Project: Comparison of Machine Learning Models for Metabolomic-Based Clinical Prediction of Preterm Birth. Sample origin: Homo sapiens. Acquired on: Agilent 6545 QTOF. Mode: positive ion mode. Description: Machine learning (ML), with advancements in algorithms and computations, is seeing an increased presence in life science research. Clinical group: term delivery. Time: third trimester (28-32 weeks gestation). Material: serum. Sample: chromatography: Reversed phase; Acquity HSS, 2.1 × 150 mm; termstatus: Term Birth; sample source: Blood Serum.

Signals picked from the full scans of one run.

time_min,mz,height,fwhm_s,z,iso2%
8.67,525.316,5.3e2,12,-,-
8.67,365.192,5.2e2,4,-,-
8.67,417.223,5.0e2,4,-,-
8.68,469.788,8.2e2,12,-,-
8.69,339.213,5.7e2,4,-,-
8.69,444.795,5.7e2,13,-,-
8.69,447.775,9.1e2,12,-,-
8.70,271.189,9.3e2,3,-,-
8.70,316.187,8.2e2,6,-,-
8.70,327.155,6.0e2,3,-,-
8.71,345.202,1.7e3,6,1,-
8.71,184.591,1.5e3,4,2,-
8.71,257.174,1.2e3,4,-,-
8.71,164.077,1.1e3,3,-,-
8.71,425.762,1.0e3,14,-,-
8.71,422.783,5.9e2,13,-,-
8.71,343.246,2.7e3,3,1,-
8.71,373.152,5.0e2,3,-,-
8.72,200.106,1.3e3,4,-,-
8.72,517.275,9.7e2,4,-,-
8.72,425.260,2.5e3,13,1,-
8.72,361.257,2.4e3,3,1,-
8.72,341.171,1.1e3,5,-,-
8.72,549.843,1.0e3,9,-,-
8.72,475.286,9.0e2,8,-,-
8.73,527.328,1.8e3,11,2,-
8.73,510.976,5.1e2,12,-,-
8.73,403.247,2.8e3,13,1,-
8.73,400.769,5.0e2,14,-,-
8.74,330.299,2.1e3,4,1,-
8.75,195.583,1.4e3,5,2,-
8.75,495.966,6.5e2,10,-,-
8.75,324.215,5.0e2,4,-,-
8.75,363.176,1.4e3,5,1,-
8.75,503.318,5.3e2,10,-,-
8.75,355.148,5.1e2,3,-,-
8.76,235.167,1.4e3,7,-,-
8.77,381.234,2.5e3,13,2,-
8.77,309.159,2.3e3,3,1,-
8.77,505.316,1.5e3,11,-,-
8.77,783.505,8.4e2,12,1,-
8.77,379.171,5.0e2,10,-,-
8.77,403.749,1.0e3,13,-,-
8.78,237.145,7.6e2,7,-,-
8.78,510.641,6.4e2,11,-,-
8.80,329.228,2.7e3,5,1,-
8.80,739.479,1.8e3,11,1,-
8.80,483.803,5.7e2,10,-,-
8.81,369.225,1.3e3,4,-,-
8.81,351.215,1.2e3,4,1,-
8.81,224.603,1.1e3,3,-,-
8.81,313.164,1.1e3,4,-,-
8.81,295.152,9.8e2,4,-,-
8.81,407.181,9.3e2,4,-,-
8.81,468.306,9.1e2,3,-,-
8.81,505.816,7.6e2,12,-,-
8.81,481.290,6.2e2,10,-,-
8.82,386.252,1.1e3,4,-,-
8.82,414.280,6.2e2,3,-,-
8.82,496.300,5.8e2,10,-,-
8.82,431.261,1.3e3,5,-,-
8.82,459.290,6.5e2,8,-,-
8.83,283.129,3.3e3,4,1,-
8.83,163.585,2.0e3,4,2,-
8.83,483.301,1.1e3,11,-,-
8.84,453.244,2.4e3,3,1,-
8.84,331.141,8.5e2,4,-,-
8.84,269.171,6.8e2,5,-,-
8.84,688.427,6.1e2,11,2,-
8.85,412.319,2.5e3,6,1,-
8.85,777.392,2.1e3,2,1,-
8.85,586.359,8.3e2,13,-,-
8.85,466.615,5.0e2,11,-,-
8.86,339.213,2.6e3,3,1,-
8.86,172.169,1.7e3,4,-,-
8.86,233.586,1.6e3,4,2,-
8.86,254.100,1.3e3,4,2,-
8.86,432.251,9.7e2,6,-,-
8.86,795.359,5.1e2,2,-,-
8.86,160.562,1.6e3,4,-,-
8.86,181.075,1.1e3,3,-,-
8.86,404.218,5.2e2,5,-,-
8.87,451.939,5.3e2,9,3,-
8.87,608.372,5.3e2,9,-,-
8.88,652.430,1.8e3,12,-,-
8.90,644.401,9.3e2,12,2,-
8.90,539.855,5.2e2,13,-,-
8.90,461.288,9.1e2,8,-,-
8.90,666.414,8.1e2,12,2,-
8.91,323.146,1.8e3,9,1,-
8.92,449.213,2.9e3,4,1,-
8.92,542.332,1.4e3,16,-,-
8.92,564.346,1.1e3,14,-,-
8.92,305.171,8.0e2,5,-,-
8.92,251.197,6.4e2,6,-,-
8.93,335.182,1.4e3,4,-,-
8.93,140.068,8.9e2,7,-,-
8.93,319.187,8.1e2,12,-,-
8.93,267.155,8.0e2,5,-,-
8.93,296.161,5.0e2,5,-,-
8.93,325.161,3.1e3,4,1,-
8.93,359.219,2.2e3,4,1,-
8.93,316.187,1.9e3,3,1,-
8.93,646.471,5.8e2,13,-,-
8.93,423.197,5.4e2,4,-,-
8.93,281.172,5.2e2,8,-,-
8.94,285.106,2.3e3,2,-,-
8.94,289.137,1.3e3,3,-,-
8.94,564.848,6.1e2,13,-,-
8.94,411.204,3.3e3,3,1,-
8.94,369.127,1.7e3,2,-,-
8.94,226.951,1.4e3,2,-,-
8.94,285.146,1.1e3,4,-,-
8.94,569.327,9.3e2,3,-,-
8.94,90.976,8.7e2,4,-,-
8.94,336.179,6.0e2,3,-,-
8.94,299.104,5.8e2,4,-,-
8.94,314.304,5.7e2,6,-,-
8.94,396.240,5.6e2,3,-,-
8.94,347.144,5.2e2,4,-,-
8.95,299.080,2.3e3,4,1,-
8.95,353.132,2.1e3,2,1,-
8.95,608.404,1.9e3,11,-,-
8.95,271.086,1.6e3,4,-,-
8.95,327.192,1.4e3,6,-,-
8.95,197.084,1.2e3,4,-,-
8.95,244.128,1.1e3,4,-,-
8.95,203.102,1.1e3,3,-,-
8.95,622.890,7.6e2,12,-,-
8.95,243.090,7.1e2,4,-,-
8.95,284.116,6.8e2,4,-,-
8.95,501.175,5.1e2,3,-,-
8.95,333.202,5.1e2,7,-,-
8.95,243.941,5.1e2,2,-,-
8.96,238.110,1.6e3,3,-,-
8.96,297.109,1.3e3,4,-,-
8.96,380.254,1.0e3,6,1,-
8.96,357.202,8.9e2,4,-,-
8.96,343.186,6.0e2,5,-,-
8.96,265.140,5.5e2,4,-,-
8.96,278.208,1.5e3,5,-,-
8.96,447.195,1.0e3,2,-,-
8.96,353.192,9.3e2,5,-,-
8.96,602.445,8.1e2,11,-,-
8.96,420.257,5.7e2,3,-,-
8.96,249.182,5.3e2,6,-,-
8.97,497.270,3.0e3,4,1,-
8.97,319.150,1.1e3,3,-,-
8.97,542.835,9.0e2,13,-,-
8.97,235.166,2.3e3,5,1,-
8.97,517.842,5.9e2,13,-,-
8.98,191.179,1.0e3,4,-,-
8.98,465.244,6.4e2,4,-,-
8.98,261.145,5.2e2,5,-,-
8.98,209.190,2.5e3,4,1,-
8.98,183.080,5.1e2,4,-,-
8.99,520.320,2.0e3,12,-,-
8.99,518.325,7.3e2,4,-,-
8.99,247.596,5.2e2,4,-,-
9.00,119.085,1.4e3,4,-,-
9.01,227.082,1.2e3,4,-,-
9.01,558.419,9.7e2,10,1,-
9.01,600.877,7.2e2,10,-,-
9.01,281.137,5.5e2,3,-,-
9.01,135.080,5.4e2,4,-,-
9.01,274.179,5.2e2,3,-,-
9.01,490.288,2.3e3,4,1,-
9.01,622.388,1.2e3,12,-,-
9.01,285.203,8.7e2,4,-,-
9.01,234.148,6.9e2,4,-,-
9.02,520.822,1.0e3,14,2,-
9.02,253.631,1.6e3,5,2,-
9.02,323.155,5.3e2,3,-,-
9.03,498.307,3.0e3,12,2,-
9.03,311.160,5.7e2,4,-,-
9.03,805.411,1.9e3,4,1,16
9.03,600.375,1.3e3,11,1,-
9.03,295.189,6.3e2,5,-,-
9.03,529.988,6.1e2,8,-,-
9.04,393.221,1.7e3,6,1,-
9.04,569.328,6.0e2,3,-,-
9.04,186.185,2.3e3,4,-,-
9.04,369.226,1.7e3,3,1,-
9.04,495.830,7.7e2,13,-,-
9.05,224.603,7.5e2,4,-,-
9.06,465.302,5.9e2,13,-,-
9.06,515.313,6.4e2,12,-,-
9.06,530.323,5.4e2,11,-,-
9.06,499.311,5.0e2,19,-,-
9.07,176.143,1.9e3,5,-,-
9.07,359.218,1.6e3,5,1,-
9.07,239.161,1.2e3,4,-,-
9.07,212.200,7.1e2,4,-,-
9.07,247.166,1.0e3,5,-,-
9.07,379.171,8.6e2,5,-,-
9.08,321.166,5.8e2,7,-,-
9.08,578.361,1.1e3,12,2,-
9.08,473.816,1.0e3,13,2,-
9.09,452.305,6.0e2,14,-,-
9.10,520.351,2.6e3,10,-,-
